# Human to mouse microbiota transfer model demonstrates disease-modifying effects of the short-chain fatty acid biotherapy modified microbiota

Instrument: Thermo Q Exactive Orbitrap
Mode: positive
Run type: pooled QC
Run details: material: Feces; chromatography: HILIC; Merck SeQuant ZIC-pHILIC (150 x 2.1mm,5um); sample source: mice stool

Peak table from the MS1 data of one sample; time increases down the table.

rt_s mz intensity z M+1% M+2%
1029 369.178 1.6e6 - - -
1029 362.169 1.4e6 - - -
1030 293.171 4.8e6 1 20 -
1030 685.258 1.7e6 - - -
1030 319.234 1.3e6 - - -
1030 402.163 1.1e6 - - -
1031 319.111 1.5e6 - - -
1031 391.147 1.2e6 - - -
1032 272.136 1.4e6 - - -
1033 816.298 2.4e6 - - -
1033 257.150 1.4e6 - - -
1033 216.614 1.0e6 - - -
1034 391.183 2.6e6 - - -
1034 335.157 2.1e6 - - -
1034 689.211 1.3e6 - - -
1034 327.123 1.3e6 - - -
1035 222.109 3.3e6 - - -
1037 352.115 1.3e6 - - -
1038 326.145 1.4e6 - - -
1038 390.199 2.5e6 - - -
1038 365.168 1.8e6 - - -
1038 387.162 1.7e6 - - -
1039 258.098 1.6e6 - - -
1040 344.157 2.9e6 - - -
1040 209.140 1.3e6 - - -
1041 453.206 2.9e6 - - -
1042 310.169 2.7e6 1 21 -
1042 277.176 2.5e6 - - -
1043 425.214 2.6e6 1 30 -
1043 846.309 2.3e6 1 39 -
1043 176.103 1.5e6 - - -
1043 978.352 1.4e6 1 48 -
1043 278.088 1.2e6 - - -
1044 331.147 1.3e6 - - -
1046 422.171 4.5e6 1 18 -
1046 278.154 1.1e6 - - -
1048 400.208 4.0e6 - - -
1048 383.124 3.1e6 - - -
1048 178.108 1.6e6 - - -
1048 198.113 1.3e6 - - -
1048 413.123 1.2e6 - - -
1049 329.157 3.4e6 1 16 13
1049 330.094 2.6e6 1 17 -
1050 366.141 3.5e6 - - -
1050 200.056 1.2e6 - - -
1051 181.134 1.2e6 - - -
1051 160.097 3.5e6 - - -
1051 386.192 1.3e6 - - -
1051 302.154 1.2e6 - - -
1052 404.215 4.8e6 - - -
1052 1008.362 1.5e6 - - -
1053 346.177 1.8e6 1 25 -
1053 660.246 1.4e6 - - -
1054 299.172 1.9e6 - - -
1056 342.139 1.1e6 - - -
1057 291.155 5.3e6 - - -
1057 277.104 1.7e6 1 15 -
1061 238.039 1.2e6 - - -
1061 438.208 1.0e6 1 39 -
1062 227.101 1.9e6 - - -
1063 741.272 1.8e6 2 56 -
1063 756.277 1.2e6 - - -
1064 235.129 4.0e6 - - -
1064 335.157 2.1e6 - - -
1064 322.181 1.9e6 - - -
1067 391.183 2.8e6 - - -
1068 260.053 2.6e6 - - -
1068 228.614 1.5e6 - - -
1069 359.168 1.2e6 - - -
1070 456.221 5.1e6 1 27 6
1071 269.141 1.8e6 - - -
1071 148.114 1.7e6 - - -
1071 262.140 1.2e6 - - -
1072 307.162 2.7e6 - - -
1072 248.077 2.6e6 - - -
1072 138.103 2.2e6 - - -
1074 416.203 1.7e6 1 38 -
1074 379.183 1.5e6 - - -
1075 249.145 1.8e6 - - -
1076 310.076 1.4e6 - - -
1076 233.125 1.3e6 - - -
1076 359.217 1.1e6 - - -
1079 290.146 2.5e6 - - -
1079 237.160 1.8e6 - - -
1079 148.112 3.1e6 - - -
1079 148.150 2.9e6 - - -
1079 148.181 1.8e6 - - -
1079 295.202 1.4e6 - - -
1079 200.129 1.3e6 - - -
1080 264.072 1.1e6 - - -
1081 351.176 3.9e6 1 22 -
1081 381.187 1.3e6 - - -
1082 295.150 1.0e6 - - -
1083 348.192 2.1e6 - - -
1084 481.215 5.5e6 1 29 -
1084 148.153 3.3e6 - - -
1084 349.175 1.2e6 - - -
1084 216.632 1.0e6 - - -
1087 224.113 5.3e6 - - -
1087 294.181 5.3e6 1 18 -
1087 149.131 2.6e6 - - -
1087 324.679 2.6e6 2 55 -
1087 147.113 1.9e6 - - -
1088 254.150 2.9e6 - - -
1089 148.124 4.2e6 - - -
1089 220.155 4.0e6 - - -
1089 97.991 3.4e6 - - -
1089 323.197 1.9e6 - - -
1089 323.160 1.2e6 - - -
1089 191.103 1.1e6 - - -
1090 164.092 1.2e6 - - -
1090 242.187 1.1e6 - - -
1092 148.113 4.1e6 - - -
1092 148.157 1.9e6 - - -
1092 376.183 1.3e6 - - -
1094 276.196 1.5e6 - - -
1094 383.123 1.4e6 - - -
1094 190.108 1.2e6 - - -
1095 362.166 1.2e6 - - -
1096 290.172 2.0e6 - - -
1098 248.187 1.1e6 - - -
1100 425.214 1.5e6 - - -
1105 238.155 3.2e6 - - -
1106 359.155 1.2e6 - - -
1107 188.116 2.5e6 2 21 -
1107 334.177 2.1e6 - - -
1107 267.157 1.2e6 - - -
1107 152.107 1.1e6 - - -
1110 330.182 2.1e6 - - -
1110 280.177 1.2e6 - - -
1112 92.071 1.2e6 - - -
1112 289.155 1.1e6 - - -
1119 125.090 1.1e6 - - -
1122 211.145 1.4e6 - - -
1124 191.155 1.1e6 - - -
1125 199.120 1.3e6 - - -
1129 118.086 1.5e6 - - -
1129 160.153 1.0e6 - - -
1132 241.155 4.8e6 - - -
1132 126.092 1.4e6 - - -
1133 266.187 5.3e6 1 18 -
1133 355.223 4.6e6 1 21 -
1133 143.118 2.7e6 - - -
1133 106.086 2.1e6 - - -
1133 320.182 1.4e6 - - -
1133 279.171 1.2e6 - - -
1138 251.150 1.2e6 - - -
1139 293.171 3.8e6 - - -
1139 97.991 2.8e6 - - -
1139 260.156 2.4e6 2 34 -
1139 116.071 2.3e6 - - -
1139 281.186 2.3e6 1 28 -
1139 171.113 1.8e6 - - -
1139 309.145 1.4e6 - - -
1146 137.108 1.5e6 - - -
1147 183.113 2.3e6 1 16 -
1148 318.182 1.0e6 1 36 -
1149 193.134 1.9e6 1 15 -
1149 279.156 1.6e6 - - -
1149 311.197 1.3e6 - - -
1155 206.152 4.5e6 2 30 -
1155 270.182 1.7e6 - - -
1155 345.202 1.4e6 - - -
1155 228.170 1.4e6 - - -
1155 251.176 1.3e6 - - -
1155 377.173 1.3e6 - - -
1156 182.103 1.2e6 - - -
1157 234.078 3.0e6 1 9 -
1157 157.134 2.5e6 1 11 -
1159 296.135 1.4e6 - - -
1160 346.176 4.2e6 - - -
1160 253.175 1.3e6 - - -
1160 250.165 1.2e6 - - -
1160 388.208 1.1e6 1 37 -
1160 234.134 1.0e6 - - -
1161 452.200 2.3e6 - - -
1162 205.155 1.8e6 - - -
1172 233.161 3.6e6 - - -
1173 161.129 2.2e6 - - -
1173 242.161 1.1e6 - - -
1176 316.175 3.1e6 - - -
1176 296.197 1.9e6 1 18 -
1176 359.195 1.1e6 - - -
1177 167.118 2.7e6 1 12 -
1177 236.150 1.2e6 - - -
1181 339.155 1.0e6 - - -
1184 345.182 2.1e6 - - -
1184 148.097 3.5e6 - - -
1184 409.197 3.0e6 1 31 -
1184 398.204 2.4e6 - - -
1184 265.155 1.1e6 - - -
1185 97.991 3.4e6 - - -
1186 280.140 1.5e6 - - -
1186 273.157 1.4e6 - - -
1187 234.109 3.8e6 - - -
1188 267.171 5.6e6 - - -
1188 128.107 5.6e6 1 11 -
1188 213.136 1.5e6 - - -
1191 423.229 1.2e6 - - -
1191 237.124 1.1e6 - - -
